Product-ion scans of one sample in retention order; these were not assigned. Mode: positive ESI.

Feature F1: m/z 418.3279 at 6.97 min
90.0018 (I=33)
108.0155 (I=152)
126.0596 (I=22)
336.3148 (I=433)
337.3206 (I=92)
338.3241 (I=22)
354.3265 (I=1000)
355.3280 (I=222)
356.3333 (I=28)

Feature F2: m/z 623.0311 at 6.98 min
289.9282 (I=61)
291.9260 (I=47)
325.2000 (I=38)
331.9419 (I=90)
351.9498 (I=68)
393.9621 (I=169)
413.9680 (I=109)
415.9653 (I=118)
455.9816 (I=169)
457.9808 (I=46)
475.9879 (I=162)
477.9843 (I=313)
540.0038 (I=817)
541.0045 (I=91)
558.0165 (I=276)
623.0315 (I=1000)

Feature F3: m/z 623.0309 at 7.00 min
289.9292 (I=45)
329.9467 (I=36)
331.9420 (I=71)
351.9501 (I=64)
393.9633 (I=144)
395.9580 (I=42)
413.9711 (I=103)
415.9664 (I=91)
455.9827 (I=145)
457.9798 (I=56)
475.9890 (I=205)
477.9843 (I=308)
540.0037 (I=833)
541.0051 (I=101)
558.0159 (I=277)
623.0324 (I=1000)

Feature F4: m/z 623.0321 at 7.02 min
287.9339 (I=37)
289.9302 (I=56)
331.9424 (I=93)
351.9505 (I=60)
353.9432 (I=36)
393.9624 (I=184)
413.9688 (I=115)
415.9651 (I=129)
455.9818 (I=161)
457.9799 (I=69)
475.9891 (I=174)
477.9845 (I=362)
478.9826 (I=39)
540.0040 (I=819)
541.0070 (I=104)
558.0150 (I=267)
559.0161 (I=37)
623.0309 (I=1000)

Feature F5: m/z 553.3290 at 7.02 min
119.0554 (I=239)
121.0335 (I=284)
121.0708 (I=383)
133.0715 (I=219)
145.0721 (I=288)
157.0754 (I=438)
159.0938 (I=242)
169.0781 (I=288)
171.0908 (I=288)
195.0961 (I=335)
196.1020 (I=339)
197.1094 (I=298)
209.1115 (I=226)
211.1269 (I=841)
212.1308 (I=198)
221.1134 (I=209)
223.1293 (I=230)
235.1311 (I=236)
237.1452 (I=250)
263.1248 (I=256)
319.1926 (I=681)
553.3303 (I=1000)

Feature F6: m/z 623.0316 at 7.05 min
269.9210 (I=38)
289.9297 (I=52)
325.2018 (I=195)
329.9464 (I=34)
331.9432 (I=76)
333.9366 (I=35)
351.9486 (I=74)
353.9464 (I=38)
393.9623 (I=154)
413.9695 (I=99)
415.9651 (I=93)
455.9812 (I=144)
457.9786 (I=62)
475.9899 (I=142)
477.9853 (I=318)
478.9823 (I=39)
540.0040 (I=731)
541.0072 (I=80)
558.0140 (I=250)
623.0317 (I=1000)

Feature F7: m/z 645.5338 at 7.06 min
262.2365 (I=212)
263.2431 (I=79)
264.2524 (I=792)
265.2560 (I=161)
280.2500 (I=475)
281.2531 (I=74)
325.2026 (I=130)
327.2166 (I=106)
339.1820 (I=72)
341.1982 (I=194)
342.2014 (I=62)
343.2084 (I=71)
500.4807 (I=289)
501.4833 (I=120)
502.4945 (I=891)
503.4982 (I=414)
518.4940 (I=303)
519.4961 (I=96)
520.5046 (I=1000)
521.5096 (I=443)
522.5165 (I=141)
643.4315 (I=85)

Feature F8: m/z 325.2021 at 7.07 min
94.0385 (I=50)
95.0510 (I=106)
105.0369 (I=47)
107.0535 (I=120)
126.0034 (I=51)
135.0899 (I=45)
146.9841 (I=54)
147.0903 (I=57)
157.0764 (I=66)
159.0893 (I=52)
161.9601 (I=58)
171.0889 (I=64)
180.9970 (I=50)
199.1272 (I=52)
233.0601 (I=55)
265.0919 (I=50)
325.2019 (I=1000)

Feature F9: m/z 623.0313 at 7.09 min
269.9199 (I=40)
289.9307 (I=59)
290.9149 (I=37)
325.2021 (I=354)
331.9417 (I=83)
333.9388 (I=40)
351.9503 (I=57)
373.9551 (I=40)
393.9631 (I=170)
413.9687 (I=109)
415.9652 (I=107)
455.9826 (I=149)
457.9781 (I=56)
475.9904 (I=152)
477.9850 (I=282)
478.9753 (I=38)
540.0033 (I=766)
541.0051 (I=99)
558.0152 (I=243)
623.0314 (I=1000)

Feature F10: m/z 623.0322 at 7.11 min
269.9229 (I=39)
289.9303 (I=60)
291.9241 (I=44)
325.2027 (I=78)
331.9434 (I=84)
351.9491 (I=54)
373.9519 (I=38)
393.9627 (I=161)
413.9686 (I=107)
415.9655 (I=110)
455.9817 (I=193)
457.9792 (I=52)
475.9885 (I=180)
477.9851 (I=317)
478.9826 (I=39)
540.0035 (I=800)
541.0060 (I=116)
558.0139 (I=256)
559.0179 (I=39)
623.0314 (I=1000)

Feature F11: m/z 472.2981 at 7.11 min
147.0880 (I=14)
157.0756 (I=15)
171.0922 (I=16)
312.2855 (I=14)
313.1948 (I=18)
315.2171 (I=42)
369.3408 (I=27)
375.2426 (I=23)
376.2417 (I=14)
412.2744 (I=687)
413.2779 (I=189)
414.2811 (I=16)
419.3201 (I=14)
472.2987 (I=1000)

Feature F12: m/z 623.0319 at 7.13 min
289.9298 (I=50)
325.2010 (I=40)
331.9427 (I=81)
351.9512 (I=37)
393.9634 (I=140)
413.9689 (I=88)
415.9660 (I=101)
455.9817 (I=133)
457.9802 (I=38)
475.9896 (I=139)
477.9841 (I=287)
540.0043 (I=738)
541.0064 (I=79)
558.0137 (I=217)
623.0326 (I=1000)

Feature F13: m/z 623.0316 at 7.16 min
289.9304 (I=55)
331.9422 (I=87)
351.9500 (I=73)
353.9453 (I=44)
393.9621 (I=193)
413.9697 (I=116)
415.9640 (I=92)
455.9825 (I=167)
457.9786 (I=52)
475.9891 (I=180)
477.9850 (I=308)
540.0041 (I=797)
541.0079 (I=92)
558.0143 (I=235)
623.0321 (I=1000)

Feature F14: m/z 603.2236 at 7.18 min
472.2184 (I=41)
482.2044 (I=66)
483.2095 (I=87)
484.1838 (I=50)
497.1944 (I=64)
498.2009 (I=611)
499.2073 (I=661)
500.2136 (I=270)
501.2211 (I=83)
516.2123 (I=54)
520.2076 (I=72)
525.1889 (I=57)
526.1978 (I=100)
527.2045 (I=731)
528.2079 (I=290)
529.1911 (I=122)
530.1860 (I=54)
543.2002 (I=113)
544.2060 (I=138)
545.2112 (I=47)
548.2043 (I=42)
603.2234 (I=1000)

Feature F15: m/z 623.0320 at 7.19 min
289.9294 (I=59)
331.9407 (I=84)
351.9492 (I=58)
393.9624 (I=150)
413.9718 (I=99)
415.9665 (I=107)
455.9825 (I=135)
457.9749 (I=49)
475.9880 (I=160)
477.9852 (I=291)
540.0029 (I=789)
541.0065 (I=94)
558.0144 (I=236)
623.0320 (I=1000)

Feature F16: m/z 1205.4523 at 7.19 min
513.3351 (I=21)
527.2063 (I=43)
603.2232 (I=1000)
604.2264 (I=397)
605.2359 (I=191)
606.2380 (I=56)

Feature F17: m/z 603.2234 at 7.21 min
471.2120 (I=59)
482.2076 (I=75)
483.2083 (I=100)
484.2027 (I=56)
488.2173 (I=53)
497.1929 (I=52)
498.2018 (I=656)
499.2082 (I=684)
500.2134 (I=329)
501.2229 (I=155)
516.2132 (I=47)
520.2098 (I=58)
525.1899 (I=44)
526.1946 (I=83)
527.2048 (I=760)
528.2078 (I=294)
529.2138 (I=183)
543.2014 (I=130)
544.2078 (I=118)
545.2111 (I=66)
548.1989 (I=45)
603.2216 (I=1000)

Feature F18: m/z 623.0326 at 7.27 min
287.9334 (I=39)
289.9294 (I=62)
290.9110 (I=40)
331.9432 (I=93)
351.9511 (I=68)
393.9614 (I=185)
413.9710 (I=128)
415.9648 (I=120)
455.9821 (I=155)
457.9796 (I=45)
475.9899 (I=195)
477.9839 (I=347)
540.0040 (I=840)
541.0071 (I=105)
558.0145 (I=255)
559.0184 (I=39)
623.0316 (I=1000)

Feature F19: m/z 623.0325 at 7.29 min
289.9290 (I=45)
331.9425 (I=100)
351.9473 (I=67)
353.9434 (I=56)
393.9619 (I=156)
395.9582 (I=43)
413.9699 (I=107)
415.9656 (I=96)
455.9814 (I=153)
457.9780 (I=46)
475.9882 (I=187)
477.9850 (I=282)
540.0042 (I=770)
541.0048 (I=86)
558.0151 (I=255)
623.0317 (I=1000)

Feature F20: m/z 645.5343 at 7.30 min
121.0699 (I=78)
262.2375 (I=200)
264.2524 (I=703)
265.2552 (I=167)
280.2482 (I=323)
325.2018 (I=98)
327.2159 (I=97)
339.1806 (I=61)
341.2006 (I=95)
343.1859 (I=62)
343.2132 (I=64)
500.4771 (I=297)
501.4833 (I=115)
502.4956 (I=1000)
503.4977 (I=411)
504.5016 (I=75)
518.4887 (I=353)
519.4949 (I=159)
520.5061 (I=907)
521.5087 (I=440)
522.5158 (I=128)
643.4366 (I=141)

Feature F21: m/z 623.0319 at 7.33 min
287.9328 (I=42)
331.9418 (I=82)
339.1803 (I=38)
351.9492 (I=62)
353.9453 (I=50)
393.9628 (I=177)
413.9705 (I=100)
415.9651 (I=110)
455.9821 (I=150)
457.9790 (I=53)
475.9897 (I=175)
477.9847 (I=313)
540.0038 (I=795)
541.0037 (I=109)
558.0152 (I=276)
623.0312 (I=1000)

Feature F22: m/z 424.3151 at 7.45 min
108.0092 (I=6)
109.0184 (I=11)
136.0451 (I=78)
137.0521 (I=11)
150.0627 (I=43)
151.0665 (I=6)
178.0972 (I=25)
206.1316 (I=16)
220.1480 (I=26)
248.1815 (I=9)
276.2155 (I=5)
290.2303 (I=7)
346.2962 (I=18)
360.3136 (I=129)
361.3168 (I=24)
409.2908 (I=27)
410.2927 (I=6)
422.2972 (I=12)
424.3148 (I=1000)

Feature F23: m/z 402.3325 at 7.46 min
108.0155 (I=106)
320.3186 (I=23)
338.3302 (I=1000)
339.3340 (I=239)
340.3365 (I=28)

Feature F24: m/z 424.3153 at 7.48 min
95.0002 (I=14)
95.0506 (I=18)
98.9491 (I=20)
133.0724 (I=28)
136.0459 (I=90)
149.0696 (I=14)
150.0624 (I=51)
178.0978 (I=21)
206.1294 (I=18)
220.1451 (I=27)
290.2303 (I=42)
325.1930 (I=14)
327.2473 (I=15)
345.2581 (I=14)
346.2927 (I=25)
358.3013 (I=15)
360.3142 (I=150)
361.3210 (I=49)
367.1766 (I=49)
409.2919 (I=32)
422.2979 (I=40)
424.3151 (I=1000)

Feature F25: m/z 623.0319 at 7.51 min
289.9277 (I=42)
290.9154 (I=38)
331.9421 (I=109)
351.9498 (I=79)
353.9457 (I=46)
393.9621 (I=192)
413.9699 (I=110)
415.9640 (I=111)
455.9822 (I=158)
457.9772 (I=52)
475.9879 (I=176)
477.9843 (I=315)
540.0040 (I=844)
541.0067 (I=100)
558.0150 (I=250)
623.0317 (I=1000)

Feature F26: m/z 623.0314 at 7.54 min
289.9302 (I=57)
331.9420 (I=83)
351.9490 (I=53)
353.9452 (I=36)
393.9633 (I=146)
413.9698 (I=96)
415.9657 (I=100)
455.9811 (I=147)
457.9801 (I=46)
475.9885 (I=161)
477.9845 (I=266)
540.0038 (I=779)
541.0064 (I=85)
558.0133 (I=247)
621.3906 (I=55)
623.0312 (I=1000)

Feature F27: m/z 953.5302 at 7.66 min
489.2391 (I=6)
651.3002 (I=80)
652.3031 (I=38)
653.3058 (I=5)
705.3489 (I=28)
706.3528 (I=12)
791.4730 (I=13)
792.4748 (I=8)
953.5297 (I=1000)

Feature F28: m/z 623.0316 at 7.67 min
289.9291 (I=52)
290.9120 (I=40)
331.9437 (I=91)
351.9481 (I=60)
393.9616 (I=159)
395.9577 (I=41)
413.9703 (I=107)
415.9663 (I=106)
455.9816 (I=143)
457.9780 (I=40)
475.9891 (I=170)
477.9839 (I=263)
478.9834 (I=37)
540.0035 (I=817)
541.0059 (I=85)
558.0140 (I=222)
623.0313 (I=1000)

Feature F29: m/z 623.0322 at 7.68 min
269.9225 (I=37)
289.9292 (I=50)
290.9136 (I=40)
329.9467 (I=42)
331.9424 (I=110)
351.9498 (I=65)
373.9539 (I=36)
393.9614 (I=170)
413.9700 (I=116)
415.9666 (I=118)
455.9823 (I=174)
457.9789 (I=47)
475.9886 (I=195)
477.9846 (I=296)
478.9854 (I=42)
540.0037 (I=840)
541.0060 (I=101)
558.0143 (I=268)
623.0320 (I=1000)

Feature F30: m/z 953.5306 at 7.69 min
170.0844 (I=13)
184.0502 (I=33)
283.0053 (I=20)
352.1382 (I=10)
390.0242 (I=27)
485.3586 (I=15)
583.5449 (I=24)
633.4630 (I=10)
639.3970 (I=17)
651.3007 (I=108)
652.3091 (I=48)
653.2974 (I=14)
705.3459 (I=22)
706.3536 (I=15)
791.4681 (I=14)
792.4672 (I=13)
918.5837 (I=10)
950.5641 (I=11)
950.6492 (I=17)
951.5715 (I=22)
951.6675 (I=11)
953.5303 (I=1000)

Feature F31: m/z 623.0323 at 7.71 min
269.9226 (I=39)
289.9293 (I=75)
331.9423 (I=82)
351.9474 (I=54)
393.9632 (I=146)
413.9687 (I=114)
415.9642 (I=103)
455.9807 (I=143)
457.9801 (I=53)
475.9880 (I=165)
477.9847 (I=280)
540.0035 (I=800)
541.0068 (I=83)
558.0148 (I=214)
559.0169 (I=38)
623.0311 (I=1000)

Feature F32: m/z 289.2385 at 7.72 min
81.0329 (I=644)
91.0187 (I=289)
93.0353 (I=532)
95.0520 (I=840)
105.0369 (I=830)
107.0536 (I=1000)
109.0690 (I=744)
119.0556 (I=707)
121.0713 (I=830)
123.0854 (I=249)
133.0732 (I=547)
135.0892 (I=822)
145.0745 (I=483)
147.0890 (I=546)
149.1052 (I=323)
159.0909 (I=567)
161.1065 (I=455)
163.1250 (I=309)
173.1081 (I=341)
175.1235 (I=386)
201.1424 (I=268)
289.2394 (I=288)

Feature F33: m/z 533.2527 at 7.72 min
461.2343 (I=26)
471.1766 (I=25)
471.2591 (I=18)
473.2301 (I=25)
486.2015 (I=35)
487.2111 (I=22)
487.2500 (I=35)
488.2611 (I=22)
489.2625 (I=28)
490.2445 (I=24)
500.2183 (I=93)
501.2242 (I=68)
505.2513 (I=60)
506.2598 (I=54)
515.2407 (I=850)
516.2432 (I=355)
517.2493 (I=74)
518.2220 (I=28)
519.2303 (I=31)
531.3542 (I=25)
531.3953 (I=27)
533.2515 (I=1000)

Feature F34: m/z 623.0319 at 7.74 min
269.9225 (I=45)
289.9279 (I=59)
290.9139 (I=38)
331.9417 (I=86)
333.9395 (I=47)
351.9486 (I=73)
353.9468 (I=41)
393.9625 (I=208)
413.9702 (I=117)
415.9652 (I=128)
455.9814 (I=186)
457.9787 (I=58)
475.9875 (I=206)
477.9842 (I=367)
478.9828 (I=40)
540.0033 (I=875)
541.0062 (I=109)
558.0151 (I=268)
623.0323 (I=1000)

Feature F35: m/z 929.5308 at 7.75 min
104.0748 (I=6)
184.0502 (I=10)
307.2132 (I=6)
347.0833 (I=7)
368.0372 (I=6)
405.1365 (I=5)
506.3568 (I=5)
566.5459 (I=23)
567.5526 (I=6)
653.3171 (I=61)
654.3113 (I=20)
679.3309 (I=45)
680.3345 (I=22)
767.4789 (I=14)
768.4796 (I=8)
929.5307 (I=1000)

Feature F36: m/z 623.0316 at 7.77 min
289.9294 (I=57)
331.9420 (I=104)
351.9507 (I=67)
353.9455 (I=39)
393.9616 (I=153)
413.9698 (I=114)
415.9655 (I=94)
455.9826 (I=155)
457.9770 (I=46)
475.9890 (I=149)
477.9852 (I=263)
478.9777 (I=41)
540.0033 (I=768)
541.0059 (I=77)
558.0161 (I=238)
623.0316 (I=1000)

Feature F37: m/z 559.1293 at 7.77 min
85.0655 (I=8)
133.0707 (I=6)
143.0564 (I=7)
223.0400 (I=15)
225.0274 (I=13)
226.0466 (I=7)
227.0207 (I=6)
266.9853 (I=6)
283.0344 (I=7)
284.0250 (I=6)
285.9921 (I=7)
286.9985 (I=10)
299.0465 (I=7)
300.0498 (I=9)
301.0454 (I=6)
355.0591 (I=5)
356.0556 (I=6)
357.0562 (I=15)
358.0509 (I=11)
359.1774 (I=7)
556.3572 (I=14)
559.1288 (I=1000)

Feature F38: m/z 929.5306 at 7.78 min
104.0745 (I=58)
161.1073 (I=43)
175.0802 (I=34)
184.0511 (I=131)
257.1671 (I=34)
300.2711 (I=37)
306.1996 (I=34)
325.2025 (I=54)
332.2169 (I=34)
333.2388 (I=55)
368.0343 (I=50)
451.2401 (I=46)
515.2639 (I=36)
566.5495 (I=195)
567.5542 (I=72)
653.3134 (I=78)
667.5955 (I=38)
679.3436 (I=55)
873.5647 (I=34)
926.6367 (I=48)
927.6003 (I=45)
929.5306 (I=1000)

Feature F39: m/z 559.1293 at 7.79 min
80.9103 (I=16)
121.0730 (I=14)
133.0717 (I=15)
161.0684 (I=18)
184.0484 (I=14)
189.1416 (I=23)
223.0429 (I=28)
224.0466 (I=28)
263.1180 (I=16)
284.9966 (I=16)
286.9879 (I=28)
301.0504 (I=29)
327.2162 (I=19)
332.0145 (I=16)
355.1808 (I=26)
357.0625 (I=25)
541.3816 (I=15)
556.3494 (I=141)
557.3384 (I=20)
557.3837 (I=27)
559.1283 (I=1000)

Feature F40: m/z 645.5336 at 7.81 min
95.0511 (I=89)
262.2373 (I=339)
264.2521 (I=707)
265.2552 (I=190)
280.2483 (I=442)
281.2509 (I=131)
325.2010 (I=119)
327.2144 (I=123)
341.1969 (I=91)
500.4765 (I=594)
501.4827 (I=129)
502.4938 (I=915)
503.4960 (I=331)
504.5045 (I=89)
518.4886 (I=573)
519.4908 (I=183)
520.5042 (I=1000)
521.5081 (I=473)
522.5202 (I=485)
523.5252 (I=178)
642.4238 (I=79)
643.4326 (I=344)

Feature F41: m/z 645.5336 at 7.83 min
97.0663 (I=76)
262.2363 (I=342)
264.2535 (I=926)
265.2545 (I=119)
280.2488 (I=381)
281.2522 (I=96)
325.2009 (I=109)
339.1859 (I=76)
341.1959 (I=161)
343.2121 (I=74)
500.4787 (I=494)
501.4807 (I=195)
502.4940 (I=1000)
503.5005 (I=345)
518.4890 (I=494)
519.4947 (I=263)
520.5044 (I=932)
521.5082 (I=414)
522.5209 (I=646)
523.5223 (I=185)
642.4234 (I=78)
643.4322 (I=469)

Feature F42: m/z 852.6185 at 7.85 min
71.0467 (I=35)
85.0658 (I=68)
99.0845 (I=48)
127.1176 (I=37)
128.1136 (I=32)
132.0733 (I=41)
141.1359 (I=39)
184.0504 (I=493)
253.2724 (I=57)
327.3143 (I=26)
425.2921 (I=37)
428.3122 (I=111)
429.3123 (I=27)
665.5925 (I=33)
667.6030 (I=1000)
668.6060 (I=549)
669.6099 (I=116)
685.3527 (I=60)
848.6103 (I=28)
849.5996 (I=93)
850.6031 (I=50)
850.7031 (I=39)

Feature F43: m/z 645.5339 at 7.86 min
256.2477 (I=96)
262.2356 (I=479)
264.2513 (I=784)
265.2545 (I=164)
280.2489 (I=348)
281.2523 (I=78)
325.2017 (I=209)
327.2187 (I=149)
341.1981 (I=165)
343.2110 (I=83)
500.4783 (I=578)
501.4823 (I=160)
502.4958 (I=963)
503.4979 (I=350)
504.4999 (I=81)
518.4900 (I=517)
519.4948 (I=223)
520.5058 (I=1000)
521.5084 (I=380)
522.5201 (I=741)
523.5256 (I=201)
643.4315 (I=508)

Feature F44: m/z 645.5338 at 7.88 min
256.2451 (I=93)
262.2372 (I=438)
263.2375 (I=82)
264.2523 (I=678)
265.2547 (I=202)
280.2480 (I=399)
325.2024 (I=212)
327.2188 (I=144)
341.1995 (I=119)
500.4794 (I=472)
501.4826 (I=195)
502.4930 (I=1000)
503.4958 (I=393)
518.4907 (I=526)
519.4963 (I=205)
520.5065 (I=924)
521.5087 (I=308)
522.5204 (I=608)
523.5258 (I=172)
642.4301 (I=99)
642.5359 (I=106)
643.4319 (I=551)

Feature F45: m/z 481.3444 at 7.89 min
95.0518 (I=44)
128.1137 (I=52)
157.0771 (I=39)
261.9374 (I=33)
270.2268 (I=154)
321.3042 (I=36)
478.3330 (I=53)
479.3383 (I=52)
481.3429 (I=1000)

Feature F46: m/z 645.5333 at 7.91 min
262.2354 (I=296)
264.2527 (I=755)
265.2568 (I=185)
280.2498 (I=304)
281.2520 (I=88)
325.2003 (I=100)
326.2056 (I=79)
327.2160 (I=130)
341.2004 (I=117)
500.4798 (I=516)
501.4814 (I=191)
502.4946 (I=1000)
503.4961 (I=429)
504.5038 (I=84)
518.4910 (I=634)
519.4937 (I=223)
520.5052 (I=1000)
521.5078 (I=374)
522.5203 (I=757)
523.5218 (I=182)
642.4297 (I=179)
643.4349 (I=338)

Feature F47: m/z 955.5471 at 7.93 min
184.0540 (I=10)
305.1981 (I=7)
365.0943 (I=6)
390.0209 (I=10)
405.1326 (I=7)
517.2710 (I=9)
519.4940 (I=6)
679.3313 (I=86)
680.3361 (I=42)
681.3325 (I=11)
793.4922 (I=14)
955.5458 (I=1000)

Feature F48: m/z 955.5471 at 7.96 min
333.2325 (I=7)
390.0238 (I=6)
405.1335 (I=8)
517.2750 (I=6)
653.3125 (I=7)
679.3295 (I=102)
680.3325 (I=39)
681.3361 (I=10)
793.4871 (I=14)
794.4951 (I=8)
955.5462 (I=1000)

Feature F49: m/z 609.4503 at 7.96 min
95.0524 (I=220)
119.0555 (I=212)
121.0701 (I=198)
131.0565 (I=278)
133.0716 (I=405)
135.0883 (I=302)
147.0907 (I=271)
159.0904 (I=287)
161.1065 (I=379)
171.0932 (I=293)
173.1084 (I=313)
175.1249 (I=339)
199.1279 (I=198)
201.1443 (I=192)
241.1765 (I=341)
259.1879 (I=395)
307.2130 (I=392)
333.2303 (I=619)
334.2368 (I=245)
541.3698 (I=505)
542.3722 (I=203)
609.4499 (I=1000)

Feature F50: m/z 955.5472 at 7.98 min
347.0842 (I=6)
491.2573 (I=5)
541.3687 (I=8)
653.3147 (I=79)
654.3166 (I=28)
655.3202 (I=7)
679.3314 (I=10)
705.3498 (I=23)
706.3564 (I=11)
793.4861 (I=11)
794.4916 (I=8)
955.5463 (I=1000)

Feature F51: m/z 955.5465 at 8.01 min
307.2163 (I=5)
331.2147 (I=5)
347.0829 (I=6)
491.2562 (I=6)
541.3682 (I=13)
542.3756 (I=7)
653.3167 (I=88)
654.3179 (I=32)
655.3188 (I=6)
705.3501 (I=37)
706.3519 (I=12)
793.4888 (I=18)
955.5465 (I=1000)

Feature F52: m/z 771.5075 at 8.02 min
91.0193 (I=21)
104.0742 (I=107)
132.0735 (I=34)
135.0874 (I=69)
145.0757 (I=29)
147.0917 (I=22)
149.1052 (I=27)
157.0753 (I=31)
159.0897 (I=43)
171.0932 (I=22)
184.0504 (I=1000)
185.0541 (I=22)
199.1257 (I=23)
201.1434 (I=21)
285.2074 (I=30)
307.2144 (I=196)
308.2167 (I=72)
309.2258 (I=21)
359.2460 (I=53)
769.4765 (I=23)

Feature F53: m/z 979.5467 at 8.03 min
405.1298 (I=13)
515.2565 (I=7)
677.3156 (I=61)
678.3206 (I=18)
679.3262 (I=7)
705.3484 (I=46)
706.3497 (I=15)
817.4907 (I=9)
979.5468 (I=1000)

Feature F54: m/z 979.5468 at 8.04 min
347.0862 (I=7)
405.1298 (I=14)
677.3171 (I=63)
678.3212 (I=29)
679.3232 (I=10)
705.3474 (I=53)
706.3507 (I=17)
707.3547 (I=5)
817.4922 (I=9)
979.5461 (I=1000)

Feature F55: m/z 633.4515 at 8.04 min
117.0388 (I=272)
119.0549 (I=461)
121.0712 (I=321)
129.0254 (I=252)
131.0565 (I=339)
133.0723 (I=397)
145.0739 (I=401)
147.0890 (I=293)
159.0925 (I=266)
161.1075 (I=318)
173.1090 (I=445)
175.1240 (I=246)
183.0953 (I=259)
185.1083 (I=330)
187.1235 (I=256)
201.1424 (I=486)
257.1736 (I=270)
267.1939 (I=351)
285.2061 (I=419)
331.2144 (I=534)
359.2483 (I=540)
633.4493 (I=1000)

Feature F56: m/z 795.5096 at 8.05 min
81.0338 (I=32)
86.0608 (I=31)
95.0511 (I=45)
104.0751 (I=73)
119.0548 (I=38)
121.0725 (I=53)
132.0731 (I=51)
145.0737 (I=45)
147.0873 (I=33)
155.0452 (I=36)
159.0910 (I=49)
161.1077 (I=35)
183.0912 (I=30)
184.0506 (I=1000)
185.0523 (I=44)
197.1096 (I=39)
267.1926 (I=59)
331.2166 (I=129)
359.2465 (I=87)
633.4519 (I=33)
737.5531 (I=44)
792.6542 (I=37)

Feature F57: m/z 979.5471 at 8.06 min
184.0513 (I=26)
347.0873 (I=12)
397.2326 (I=10)
403.2487 (I=32)
405.1268 (I=30)
515.2784 (I=12)
625.1107 (I=10)
659.4371 (I=8)
661.4470 (I=9)
677.3143 (I=102)
678.3229 (I=37)
679.3295 (I=13)
705.3525 (I=63)
706.3572 (I=33)
805.5721 (I=9)
817.5012 (I=17)
918.5707 (I=12)
975.6182 (I=8)
976.5565 (I=11)
977.5745 (I=14)
977.6587 (I=14)
979.5458 (I=1000)

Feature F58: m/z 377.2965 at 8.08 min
83.0527 (I=39)
99.0462 (I=37)
107.0546 (I=38)
109.0305 (I=46)
119.0540 (I=38)
123.0508 (I=789)
131.0562 (I=37)
133.0725 (I=36)
135.0504 (I=110)
135.0913 (I=38)
145.0746 (I=41)
159.0894 (I=54)
173.1095 (I=42)
179.1207 (I=146)
180.1239 (I=51)
303.2153 (I=64)
321.2297 (I=637)
322.2335 (I=169)
335.2453 (I=58)
359.2870 (I=98)
375.2069 (I=56)
377.2962 (I=1000)

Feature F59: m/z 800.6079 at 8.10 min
104.0745 (I=161)
105.0782 (I=12)
132.0729 (I=74)
133.0746 (I=14)
161.1080 (I=10)
184.0507 (I=499)
185.0586 (I=18)
325.1991 (I=16)
361.2640 (I=26)
472.3604 (I=11)
541.3699 (I=11)
544.3506 (I=12)
614.5618 (I=14)
738.5477 (I=20)
758.5188 (I=15)
796.6269 (I=18)
797.5106 (I=19)
797.6248 (I=41)
798.4830 (I=12)
798.5350 (I=13)
798.6081 (I=11)
800.6093 (I=1000)

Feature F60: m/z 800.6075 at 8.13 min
104.0746 (I=163)
105.0764 (I=13)
132.0720 (I=79)
146.9562 (I=14)
173.1114 (I=12)
178.0832 (I=19)
184.0506 (I=555)
185.0527 (I=61)
186.0502 (I=12)
325.2603 (I=11)
361.2604 (I=19)
362.2680 (I=15)
374.2257 (I=11)
472.3626 (I=20)
490.3701 (I=15)
544.3669 (I=11)
738.5493 (I=13)
797.6356 (I=46)
798.4748 (I=12)
798.5255 (I=13)
798.6331 (I=33)
800.6078 (I=1000)

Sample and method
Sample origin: Sarcophyton glaucum
Mass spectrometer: maXis
Preparation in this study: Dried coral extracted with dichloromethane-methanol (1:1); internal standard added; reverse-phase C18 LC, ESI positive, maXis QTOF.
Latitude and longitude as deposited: 7.08 N, 134.26 E
Method: C18 reverse phase, ESI positive, maXis
Extract: dichloromethane-methanol (1:1)
Material: soft coral tissue, dried
Genotype: clade F
Study: Sarcophyton coral samples from Palau
Tags: coral
